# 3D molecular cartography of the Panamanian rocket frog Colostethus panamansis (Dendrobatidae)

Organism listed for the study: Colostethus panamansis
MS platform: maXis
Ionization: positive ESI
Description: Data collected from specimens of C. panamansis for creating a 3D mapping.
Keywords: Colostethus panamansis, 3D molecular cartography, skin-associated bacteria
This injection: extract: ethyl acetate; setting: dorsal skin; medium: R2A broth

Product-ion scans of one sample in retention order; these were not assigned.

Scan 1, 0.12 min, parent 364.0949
97.036   15, 110.043   8, 135.037   6, 152.069   100, 153.048   6, 153.074   15, 154.072   7, 190.978   7, 307.854   8, 331.048   9

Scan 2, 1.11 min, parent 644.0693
122.936   7, 164.940   5, 174.955   5, 226.971   14, 242.944   5, 272.965   4, 288.951   6, 300.927   10, 304.916   7, 644.067   100

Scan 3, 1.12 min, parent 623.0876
226.973   15, 242.948   14, 331.986   17, 394.003   17, 456.025   21, 476.032   28, 478.031   28, 540.052   91, 558.066   34, 623.089   100

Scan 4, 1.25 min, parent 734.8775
106.959   12, 122.935   33, 174.954   19, 190.928   16, 226.972   21, 242.947   100, 258.922   68, 260.920   10, 378.936   19, 394.909   16

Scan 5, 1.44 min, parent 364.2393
112.093   25, 129.111   43, 152.068   30, 169.111   31, 209.116   29, 230.130   24, 245.167   35, 265.160   29, 347.243   24, 364.239   100

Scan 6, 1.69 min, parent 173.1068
98.065   8, 112.086   11, 116.081   100, 117.089   5, 127.106   9, 129.075   6, 156.979   7, 157.078   6, 171.041   5, 173.110   20

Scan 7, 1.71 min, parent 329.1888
112.096   24, 116.080   29, 127.093   20, 155.059   80, 155.095   32, 156.062   15, 158.106   46, 175.131   28, 268.160   37, 329.188   100

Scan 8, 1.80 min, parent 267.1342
110.079   100, 111.087   13, 129.113   8, 156.089   44, 165.118   15, 171.093   10, 176.098   75, 211.124   36, 221.122   37, 249.114   19

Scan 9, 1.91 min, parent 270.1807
123.066   8, 141.079   15, 164.135   11, 165.115   19, 183.126   36, 210.141   52, 211.127   100, 212.125   11, 236.124   13, 270.178   27

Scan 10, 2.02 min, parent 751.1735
130.097   100, 131.100   10, 189.143   2, 234.069   2, 540.037   3, 548.143   3, 622.085   97, 623.080   11, 624.079   6, 648.098   3

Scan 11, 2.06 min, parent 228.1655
98.069   30, 99.066   9, 112.062   6, 141.080   10, 141.113   99, 142.119   8, 169.112   100, 170.114   13, 211.134   8, 228.167   12

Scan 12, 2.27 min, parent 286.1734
116.080   43, 139.059   12, 158.107   18, 181.113   100, 182.119   11, 209.110   46, 227.122   90, 252.122   13, 269.150   15, 286.175   63

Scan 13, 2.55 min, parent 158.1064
95.072   6, 97.053   7, 112.097   100, 113.103   6, 128.113   8, 141.046   5, 141.081   15, 158.106   26

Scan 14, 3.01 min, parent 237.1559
95.068   9, 110.082   100, 155.095   7, 164.133   30, 166.074   17, 167.085   9, 176.133   7, 209.162   6, 210.160   8, 237.154   33

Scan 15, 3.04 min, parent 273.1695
116.080   24, 119.028   36, 137.040   25, 142.092   13, 144.078   100, 145.082   30, 193.066   8, 208.071   9, 212.128   9, 228.165   9

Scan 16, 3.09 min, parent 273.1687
116.080   28, 117.081   4, 142.097   8, 144.077   100, 145.082   4, 209.147   5, 227.162   4, 273.168   14

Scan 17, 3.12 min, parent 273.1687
116.079   21, 122.074   2, 142.101   4, 144.078   100, 145.081   9, 173.111   2, 209.142   3, 210.154   2, 227.162   2, 273.169   11

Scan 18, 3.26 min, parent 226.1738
98.075   8, 125.082   23, 126.088   10, 137.051   7, 154.085   24, 166.958   8, 184.972   7, 202.984   10, 209.147   100, 210.147   9

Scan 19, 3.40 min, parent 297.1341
98.064   4, 107.066   6, 119.058   30, 136.087   100, 137.094   10, 149.151   4, 151.077   4, 167.052   5, 217.162   4, 277.160   4

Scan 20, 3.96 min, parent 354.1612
119.059   15, 136.087   100, 137.088   10, 145.001   6, 162.102   6, 163.022   8, 163.988   13, 179.044   6, 233.114   24, 251.138   10

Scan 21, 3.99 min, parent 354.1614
115.963   6, 119.059   16, 136.086   100, 137.092   6, 145.977   6, 151.991   10, 163.017   7, 163.990   7, 191.082   10, 233.108   12

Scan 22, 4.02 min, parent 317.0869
129.033   21, 147.046   59, 165.057   71, 183.069   41, 190.969   35, 208.981   25, 227.009   15, 245.024   59, 247.021   13, 263.034   100

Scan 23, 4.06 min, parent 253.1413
105.044   10, 119.064   13, 121.116   8, 128.975   14, 136.084   100, 137.098   10, 181.029   9, 184.971   11, 208.080   10, 210.101   10

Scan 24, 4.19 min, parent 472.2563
141.077   11, 187.086   20, 209.112   46, 226.131   11, 251.140   13, 263.132   14, 268.166   17, 308.163   13, 343.198   27, 472.260   100

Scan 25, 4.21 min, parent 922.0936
332.924   5, 350.926   14, 416.897   4, 430.907   11, 432.901   4, 433.199   4, 435.979   4, 454.864   3, 528.890   4, 922.089   100

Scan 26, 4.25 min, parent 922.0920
133.072   6, 218.962   11, 288.957   4, 332.921   8, 350.926   35, 430.902   33, 434.160   4, 436.912   5, 448.910   6, 922.094   100

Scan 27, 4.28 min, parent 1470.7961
196.978   100, 251.037   12, 294.966   75, 392.954   93, 490.935   72, 588.920   67, 686.905   36, 784.895   15, 882.884   12, 980.863   15

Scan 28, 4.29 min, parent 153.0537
108.029   5, 110.043   100, 111.047   7, 128.057   7, 135.033   2, 136.026   37, 137.029   5, 153.052   11

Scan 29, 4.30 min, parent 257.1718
100.087   21, 128.083   100, 129.075   11, 142.102   12, 149.082   29, 167.094   11, 176.975   16, 195.091   27, 211.163   19, 254.971   10

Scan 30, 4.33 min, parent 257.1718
100.053   7, 100.085   61, 128.082   100, 129.082   9, 149.086   13, 158.967   10, 176.976   15, 195.099   10, 211.167   12, 213.108   10

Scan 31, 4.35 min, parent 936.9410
153.054   83, 154.054   11, 155.055   3, 196.977   8, 251.039   100, 252.042   6, 349.025   21, 365.896   7, 445.865   25, 543.849   3

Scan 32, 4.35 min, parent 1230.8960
153.054   57, 251.040   100, 294.962   7, 349.025   79, 445.857   7, 447.012   64, 448.018   9, 543.859   7, 642.980   11, 740.969   7

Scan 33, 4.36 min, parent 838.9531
153.013   3, 153.054   100, 196.980   8, 251.042   66, 252.044   4, 347.884   12, 349.027   7, 365.890   27, 445.863   63, 446.002   3

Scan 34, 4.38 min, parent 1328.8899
153.055   50, 196.978   17, 251.039   100, 294.962   17, 349.025   70, 392.949   10, 447.011   67, 544.993   13, 740.966   12, 838.958   11

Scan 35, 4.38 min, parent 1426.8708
153.052   44, 196.979   43, 251.041   100, 294.969   26, 349.024   68, 392.953   16, 447.007   97, 544.992   14, 642.982   19, 740.971   25

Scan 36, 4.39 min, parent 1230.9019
153.052   35, 251.038   100, 294.968   16, 348.985   7, 349.023   71, 447.011   49, 448.009   5, 449.020   7, 490.947   6, 642.969   10

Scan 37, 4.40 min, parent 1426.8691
153.056   32, 196.977   41, 251.041   80, 294.963   23, 349.022   91, 447.012   100, 544.988   23, 642.991   22, 740.967   24, 838.955   21

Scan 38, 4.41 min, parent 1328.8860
153.054   36, 196.978   21, 251.039   100, 349.027   96, 392.952   12, 447.011   52, 448.010   8, 545.000   11, 588.910   8, 642.978   10

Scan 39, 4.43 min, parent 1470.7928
153.051   14, 196.979   60, 251.037   29, 294.966   76, 349.024   11, 392.948   100, 490.932   42, 588.922   40, 686.906   23, 784.890   15

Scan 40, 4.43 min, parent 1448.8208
153.052   37, 196.980   100, 251.042   41, 294.964   61, 349.029   47, 392.950   67, 447.016   46, 490.932   38, 740.971   19, 936.944   23

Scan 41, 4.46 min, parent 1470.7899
196.978   71, 251.043   15, 294.965   86, 349.027   16, 392.950   100, 490.935   100, 588.921   74, 686.908   36, 784.899   34, 882.871   16

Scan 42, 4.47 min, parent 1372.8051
153.058   9, 196.979   67, 251.041   20, 294.965   72, 392.949   100, 447.013   9, 490.934   55, 588.920   47, 686.912   15, 784.894   9

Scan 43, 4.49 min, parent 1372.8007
153.055   7, 196.978   65, 294.964   100, 392.949   88, 447.019   8, 490.935   67, 588.919   59, 686.905   22, 784.894   13, 882.892   8

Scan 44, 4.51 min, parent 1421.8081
196.976   100, 294.965   67, 392.951   80, 447.012   22, 490.936   62, 588.926   39, 686.912   24, 784.897   41, 882.876   16, 980.859   12

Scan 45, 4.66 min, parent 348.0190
98.070   6, 152.069   8, 153.054   100, 154.036   8, 154.056   12, 172.968   10, 190.982   9, 268.911   7, 270.952   20, 272.052   6

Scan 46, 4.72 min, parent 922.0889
332.919   26, 338.929   6, 350.924   37, 352.929   7, 368.934   13, 430.896   62, 444.085   7, 456.247   5, 790.533   6, 922.090   100

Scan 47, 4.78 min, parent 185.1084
96.092   7, 114.064   9, 131.064   6, 139.095   6, 150.071   9, 157.110   21, 158.122   6, 168.074   9, 170.083   5, 185.109   100

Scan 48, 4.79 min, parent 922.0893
142.956   7, 332.905   9, 338.926   8, 350.927   36, 365.887   9, 430.901   30, 445.864   13, 448.925   8, 528.895   12, 922.088   100

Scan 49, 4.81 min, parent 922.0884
218.960   4, 270.959   6, 350.926   30, 365.900   9, 416.903   8, 430.902   20, 445.871   20, 448.907   4, 528.887   7, 922.088   100

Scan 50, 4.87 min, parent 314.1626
105.047   11, 111.095   9, 130.067   9, 149.068   10, 185.107   100, 186.113   8, 231.891   9, 249.887   13, 267.899   10, 285.917   31

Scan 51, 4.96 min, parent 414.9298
120.977   100, 138.990   17, 141.083   10, 218.964   20, 220.942   12, 238.947   12, 254.974   41, 300.909   9, 318.927   16, 336.939   14

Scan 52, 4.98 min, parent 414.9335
120.977   100, 149.073   8, 218.953   10, 236.956   9, 254.972   10, 256.964   21, 316.929   7, 318.929   26, 334.950   7, 336.934   11

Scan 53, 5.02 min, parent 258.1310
98.994   7, 108.053   6, 130.061   100, 156.096   7, 176.976   40, 179.131   7, 195.098   9, 195.134   10, 220.938   7, 238.954   10

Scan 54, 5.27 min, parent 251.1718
95.065   6, 110.081   100, 120.088   5, 166.072   5, 178.149   37, 190.148   14, 195.130   7, 223.165   5, 233.163   8, 251.171   40

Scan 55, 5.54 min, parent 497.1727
98.070   9, 98.992   100, 109.037   20, 127.051   16, 156.027   10, 173.037   26, 207.023   30, 244.986   8, 264.056   8, 281.071   21

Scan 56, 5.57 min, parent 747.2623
98.991   10, 109.037   13, 127.049   53, 128.051   13, 225.033   100, 243.048   38, 251.171   14, 261.058   10, 405.110   22, 525.781   8

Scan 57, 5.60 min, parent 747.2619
98.993   7, 127.050   57, 128.056   16, 207.025   15, 225.037   100, 227.031   7, 243.047   46, 244.054   9, 405.114   22, 406.121   9

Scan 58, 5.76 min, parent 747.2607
98.993   9, 109.038   5, 127.051   38, 145.062   5, 207.023   14, 225.035   100, 226.043   7, 243.046   38, 261.067   6, 405.115   12

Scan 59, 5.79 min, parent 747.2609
98.992   11, 127.048   61, 141.005   6, 207.025   8, 225.034   100, 226.037   6, 243.049   71, 244.052   7, 405.118   39, 519.160   5

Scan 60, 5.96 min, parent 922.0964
173.043   7, 207.021   7, 225.037   12, 243.052   16, 292.181   8, 406.130   7, 424.190   7, 472.896   7, 612.085   8, 922.083   100

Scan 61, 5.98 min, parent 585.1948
127.048   100, 128.053   9, 171.022   13, 207.029   17, 225.038   27, 243.043   12, 244.048   10, 405.109   9, 550.688   14, 558.073   28

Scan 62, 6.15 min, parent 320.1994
136.086   11, 190.103   7, 221.067   10, 233.151   26, 260.163   6, 261.142   100, 262.153   8, 303.173   15, 304.102   6, 320.199   24

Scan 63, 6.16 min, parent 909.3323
109.037   6, 127.052   12, 207.019   8, 225.033   100, 243.048   55, 263.055   6, 405.114   43, 406.115   6, 567.171   12, 769.255   6

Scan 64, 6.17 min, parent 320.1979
107.972   9, 111.055   8, 207.109   9, 215.136   9, 216.117   20, 233.148   27, 261.144   100, 262.150   23, 286.123   8, 320.199   31

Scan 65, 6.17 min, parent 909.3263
127.049   28, 207.016   6, 215.193   5, 225.035   85, 243.047   52, 405.112   100, 406.117   14, 496.994   5, 567.180   17, 569.191   7

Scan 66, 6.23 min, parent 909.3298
127.049   19, 207.026   9, 225.036   97, 226.040   10, 243.049   95, 244.053   12, 405.116   100, 406.125   11, 407.122   6, 567.174   17

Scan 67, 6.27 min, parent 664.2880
148.072   24, 195.097   19, 213.103   25, 231.116   49, 241.103   59, 242.103   18, 259.116   100, 260.117   17, 370.165   33, 388.173   27

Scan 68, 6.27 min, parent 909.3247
127.051   28, 128.051   5, 207.023   7, 225.036   100, 243.048   99, 244.052   13, 261.062   8, 405.116   98, 406.121   8, 567.187   14

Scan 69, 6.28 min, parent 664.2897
148.075   26, 167.095   23, 213.106   25, 231.117   47, 241.103   91, 242.105   24, 259.112   100, 352.143   20, 370.156   21, 388.171   35

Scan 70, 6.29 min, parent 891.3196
163.075   10, 171.014   9, 172.027   9, 207.027   11, 225.037   100, 243.047   51, 244.051   15, 405.109   48, 567.185   9, 791.200   8

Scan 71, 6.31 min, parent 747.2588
98.992   13, 109.032   5, 127.050   53, 128.052   6, 207.019   11, 225.035   100, 226.039   10, 243.049   66, 261.065   4, 405.116   18

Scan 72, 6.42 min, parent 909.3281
98.992   5, 127.048   32, 225.036   100, 226.041   6, 243.048   77, 244.055   6, 405.116   83, 406.122   8, 407.121   6, 567.185   14

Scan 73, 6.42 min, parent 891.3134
98.992   9, 127.049   40, 171.016   15, 225.035   100, 243.046   65, 258.130   7, 261.059   10, 405.113   62, 567.169   12, 664.306   10

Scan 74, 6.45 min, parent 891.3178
127.051   21, 128.055   10, 225.035   100, 226.044   12, 243.048   62, 244.055   14, 405.109   52, 406.123   19, 567.203   9, 664.296   11

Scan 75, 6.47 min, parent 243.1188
132.072   9, 136.069   7, 141.079   43, 142.083   8, 170.064   7, 181.113   10, 197.108   100, 198.116   13, 225.104   8, 226.111   13

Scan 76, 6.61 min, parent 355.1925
127.101   7, 155.097   94, 156.091   11, 183.094   15, 191.113   7, 195.133   10, 201.106   100, 202.113   14, 208.123   8, 327.050   10

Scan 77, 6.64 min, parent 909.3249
98.994   4, 127.049   25, 207.022   10, 225.034   100, 243.048   90, 244.052   7, 405.115   79, 406.118   10, 567.181   14, 568.186   4

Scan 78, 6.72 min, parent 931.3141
155.093   16, 427.111   18, 429.067   7, 589.159   37, 590.166   8, 591.176   10, 607.173   10, 769.249   33, 770.274   10, 931.314   100

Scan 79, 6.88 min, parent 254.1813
108.089   9, 125.069   15, 137.008   9, 151.105   10, 155.097   11, 167.132   17, 168.143   12, 194.149   10, 195.130   100, 254.183   14

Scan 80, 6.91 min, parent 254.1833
99.068   4, 125.080   23, 132.060   4, 136.050   5, 146.080   4, 167.132   16, 194.143   5, 195.130   100, 196.134   8, 254.187   18

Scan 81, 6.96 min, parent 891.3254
98.995   7, 127.046   15, 207.020   10, 225.035   100, 226.036   11, 243.046   55, 244.051   9, 405.120   50, 406.120   6, 567.202   7

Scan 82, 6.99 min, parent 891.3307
109.033   10, 127.048   23, 132.113   5, 204.106   6, 207.024   10, 225.035   100, 243.050   54, 405.113   75, 567.193   8, 632.378   5

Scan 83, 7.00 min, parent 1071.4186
127.049   11, 207.046   8, 211.165   7, 225.034   22, 243.049   51, 405.114   100, 406.126   10, 407.126   7, 567.182   14, 687.533   7

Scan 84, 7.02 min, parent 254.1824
98.069   4, 122.107   2, 125.082   9, 167.133   19, 194.149   2, 195.131   100, 196.137   14

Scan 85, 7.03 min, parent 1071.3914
225.038   40, 243.046   55, 261.034   8, 261.057   11, 405.117   100, 406.124   13, 407.134   20, 567.154   11, 567.189   10, 729.255   10

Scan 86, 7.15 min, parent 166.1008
103.063   48, 104.065   17, 117.067   4, 118.077   4, 118.102   3, 120.091   100, 121.094   10, 133.029   4, 151.036   11, 166.103   3

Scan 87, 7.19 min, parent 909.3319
98.993   4, 127.050   12, 207.022   11, 225.035   100, 243.049   65, 244.059   7, 261.060   7, 405.115   97, 406.117   9, 567.184   15

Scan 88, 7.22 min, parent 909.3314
98.991   9, 127.051   15, 166.102   11, 225.036   100, 243.048   95, 244.051   18, 261.053   6, 405.112   84, 406.118   17, 567.187   22

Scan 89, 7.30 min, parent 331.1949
103.062   4, 120.091   100, 120.116   5, 121.096   14, 123.064   3, 131.064   6, 149.073   4, 155.133   3, 166.099   32, 167.107   3

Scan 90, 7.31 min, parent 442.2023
120.090   14, 130.062   9, 152.069   15, 166.072   9, 167.095   12, 195.094   35, 213.103   100, 214.108   21, 259.096   13, 277.108   12

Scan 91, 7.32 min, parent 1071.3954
166.100   28, 225.035   32, 243.046   60, 244.055   14, 245.060   8, 261.058   9, 405.118   100, 406.102   9, 567.187   35, 729.248   9

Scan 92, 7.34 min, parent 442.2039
120.089   8, 121.093   6, 152.071   8, 166.068   16, 167.097   6, 178.061   9, 195.091   15, 213.106   100, 240.155   5, 277.104   24

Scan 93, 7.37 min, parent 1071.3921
120.091   10, 166.101   14, 225.037   40, 243.046   45, 405.114   100, 406.126   10, 567.186   27, 568.187   8, 729.247   9, 909.330   7

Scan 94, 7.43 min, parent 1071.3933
98.993   7, 127.050   14, 166.107   9, 225.036   56, 243.050   33, 261.064   11, 405.117   100, 406.118   16, 567.181   33, 729.254   11

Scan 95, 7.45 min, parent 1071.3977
127.046   8, 166.097   13, 207.026   10, 225.033   57, 243.050   73, 405.115   100, 406.125   17, 567.189   21, 729.246   13, 891.314   9

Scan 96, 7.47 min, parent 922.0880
155.044   7, 166.113   11, 215.035   7, 286.054   10, 419.050   7, 436.895   8, 502.922   8, 761.743   7, 770.092   6, 922.083   100

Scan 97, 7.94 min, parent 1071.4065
127.050   10, 215.038   5, 225.035   30, 243.047   45, 261.069   6, 405.115   100, 406.117   10, 567.182   18, 568.186   8, 729.260   11

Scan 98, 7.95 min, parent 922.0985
157.032   6, 215.038   16, 324.912   7, 482.885   6, 485.198   6, 498.858   7, 553.780   7, 596.248   8, 599.866   7, 922.098   100

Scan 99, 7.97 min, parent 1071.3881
145.065   8, 225.033   32, 226.045   10, 243.048   22, 325.144   8, 405.116   100, 406.116   16, 567.181   33, 568.178   13, 729.249   16

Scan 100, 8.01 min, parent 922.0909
193.044   7, 195.993   7, 215.038   11, 382.871   9, 455.719   8, 502.881   7, 535.603   6, 654.247   6, 738.176   7, 922.092   100

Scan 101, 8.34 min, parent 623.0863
331.983   12, 394.005   22, 414.016   15, 416.011   13, 456.030   18, 476.034   22, 478.031   34, 540.054   93, 558.067   32, 623.088   100

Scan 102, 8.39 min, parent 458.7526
110.081   100, 157.111   74, 183.164   60, 185.108   60, 209.119   47, 233.172   36, 319.168   88, 343.191   35, 390.213   41, 415.232   56

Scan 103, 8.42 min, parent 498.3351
141.114   26, 169.111   38, 170.114   5, 183.163   8, 199.123   5, 217.136   100, 218.140   13, 264.193   8, 282.205   5, 498.335   7

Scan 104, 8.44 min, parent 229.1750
116.080   13, 125.082   22, 137.118   72, 153.119   12, 181.114   100, 182.116   17, 183.127   58, 184.132   7, 209.108   19, 229.176   6

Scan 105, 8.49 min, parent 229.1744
95.105   8, 96.054   7, 97.083   7, 109.086   8, 121.084   8, 137.122   10, 141.119   8, 181.110   18, 183.165   15, 229.175   100

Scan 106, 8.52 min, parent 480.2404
138.067   10, 144.079   5, 144.090   6, 146.073   21, 159.105   4, 188.087   100, 189.092   15, 205.116   14, 221.122   6, 249.123   10

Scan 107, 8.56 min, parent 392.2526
120.090   26, 136.087   14, 159.106   13, 181.115   15, 188.088   18, 217.154   20, 245.139   16, 263.159   11, 279.159   100, 280.157   13

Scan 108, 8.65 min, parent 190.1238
96.094   9, 102.062   22, 116.059   28, 120.075   56, 126.102   22, 128.064   13, 144.057   36, 162.068   100, 172.048   9, 172.115   13

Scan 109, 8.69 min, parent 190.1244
116.057   9, 118.079   7, 120.076   7, 134.108   4, 144.057   23, 145.055   7, 154.993   5, 162.068   100, 163.074   13, 165.029   8

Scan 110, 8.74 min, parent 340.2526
98.105   23, 120.091   56, 152.074   27, 153.151   63, 171.127   41, 176.072   71, 181.148   50, 209.147   29, 295.116   100, 313.133   41

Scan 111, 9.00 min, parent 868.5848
213.103   2, 229.117   1, 270.136   2, 423.195   2, 424.180   1, 509.282   3, 537.276   2, 866.474   4, 866.563   4, 868.579   100

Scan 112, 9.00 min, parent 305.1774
100.086   12, 103.065   18, 112.085   100, 130.064   14, 136.086   20, 144.096   38, 162.103   27, 208.113   47, 287.099   10, 305.177   16

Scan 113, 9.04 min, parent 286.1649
113.045   27, 113.117   27, 141.114   100, 169.112   54, 170.110   25, 195.133   10, 211.124   65, 212.129   16, 216.123   9, 224.214   6

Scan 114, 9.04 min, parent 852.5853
116.079   8, 213.143   4, 399.185   3, 401.133   3, 411.213   3, 453.164   3, 488.296   3, 622.090   4, 850.564   6, 852.588   100

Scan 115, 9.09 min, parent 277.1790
107.058   35, 114.102   13, 136.087   100, 137.093   11, 168.091   18, 171.125   21, 185.125   35, 204.157   24, 231.132   29, 232.136   12

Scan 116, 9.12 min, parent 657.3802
116.079   7, 136.079   6, 556.322   20, 557.335   7, 558.330   4, 595.374   5, 596.366   6, 613.346   4, 639.373   7, 657.379   100

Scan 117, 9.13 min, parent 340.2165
116.079   11, 129.077   4, 132.111   5, 181.113   100, 182.116   7, 197.148   8, 209.111   38, 229.175   15, 237.146   5, 325.132   15

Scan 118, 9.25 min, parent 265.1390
134.056   15, 165.038   10, 182.065   100, 200.111   7, 205.078   7, 219.091   5, 231.094   7, 248.119   13, 249.118   6, 265.137   5
